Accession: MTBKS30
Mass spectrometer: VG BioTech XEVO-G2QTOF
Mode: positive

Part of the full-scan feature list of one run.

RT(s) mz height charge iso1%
252 287.055 1.2e3 - -
252 288.055 2.4e2 - -
252 121.030 4.1e1 - -
274 439.201 3.8e1 - -
275 606.274 9.8e2 - -
275 169.081 7.8e1 - -
275 588.250 1.0e2 - -
276 169.087 2.6e2 - -
276 609.264 1.1e2 - -
276 607.274 4.5e2 - -
277 123.082 2.9e1 - -
279 572.273 4.2e2 - -
279 591.293 2.8e2 - -
290 122.024 2.0e2 - -
300 438.191 5.2e2 - -
315 122.027 9.9e2 - -
326 467.242 3.6e2 - -
326 169.085 1.4e3 1 13
326 299.161 1.3e2 - -
326 365.213 5.2e1 - -
328 583.223 7.7e2 1 39
328 125.057 1.1e2 - -
328 431.211 1.0e2 - -
330 486.260 1.4e2 - -
331 125.095 2.1e2 - -
331 431.223 1.6e2 - -
331 151.077 5.2e1 - -
333 585.198 7.5e1 - -
334 123.079 3.7e2 - -
335 503.250 1.0e2 - -
335 123.084 8.1e1 - -
342 169.085 9.4e2 - -
345 125.060 6.5e1 - -
352 123.080 3.8e2 - -
363 169.086 2.7e3 - -
363 485.253 2.3e3 - -
363 487.258 1.4e2 - -
364 123.077 3.2e2 - -
364 125.096 1.3e2 - -
372 549.217 1.4e2 - -
404 423.290 1.5e3 1 34
404 406.282 1.5e2 - -
409 157.102 4.5e1 - -
413 173.089 4.6e1 - -
413 125.059 6.2e1 - -
414 469.258 7.3e3 - -
414 470.262 5.8e3 - -
414 283.169 5.4e3 - -
414 169.086 4.9e3 - -
414 265.159 2.9e3 - -
414 433.236 2.9e3 - -
414 284.172 2.5e3 - -
414 434.240 2.3e3 - -
414 187.110 6.6e1 - -
415 263.142 5.0e2 - -
415 397.216 2.7e2 - -
415 153.091 1.1e2 - -
415 197.095 5.1e1 - -
415 211.114 2.4e1 - -
436 433.233 1.8e2 - -
444 311.198 2.3e2 - -
522 518.330 1.8e2 - -
593 522.350 2.8e2 - -
593 184.073 2.6e2 - -
649 637.269 3.8e2 - -
649 605.233 1.3e2 1 54
649 636.281 7.9e1 - -
651 639.287 9.2e1 - -
665 621.270 1.8e4 1 40
666 620.263 2.3e2 - -
667 591.262 1.4e3 - -
667 485.236 4.2e2 - -
668 521.239 1.1e2 - -
670 487.207 3.5e1 - -
672 592.264 9.9e2 - -
673 593.275 7.8e3 1 39
673 533.253 9.8e2 - -
673 533.269 3.4e2 - -
673 460.212 7.6e1 - -
734 224.165 1.4e2 - -
751 149.931 2.0e2 - -
804 96.962 6.0e1 - -
804 141.962 4.2e1 - -
812 141.957 1.3e2 - -
816 97.967 1.7e2 - -
816 97.969 1.4e2 - -
828 141.959 9.4e1 - -
834 97.969 1.5e2 - -
836 141.959 1.6e2 - -
839 97.968 1.4e2 - -
842 97.964 9.8e1 - -
848 141.957 1.1e2 - -
848 141.960 1.1e2 - -
855 97.968 1.3e2 - -
865 141.961 1.3e2 - -
867 97.969 1.4e2 - -
873 97.963 5.5e1 - -
877 141.958 6.3e1 - -
878 97.970 1.1e2 - -
884 141.959 8.2e1 - -
886 97.967 8.2e1 - -
891 141.962 2.6e1 - -
895 97.972 1.0e2 - -
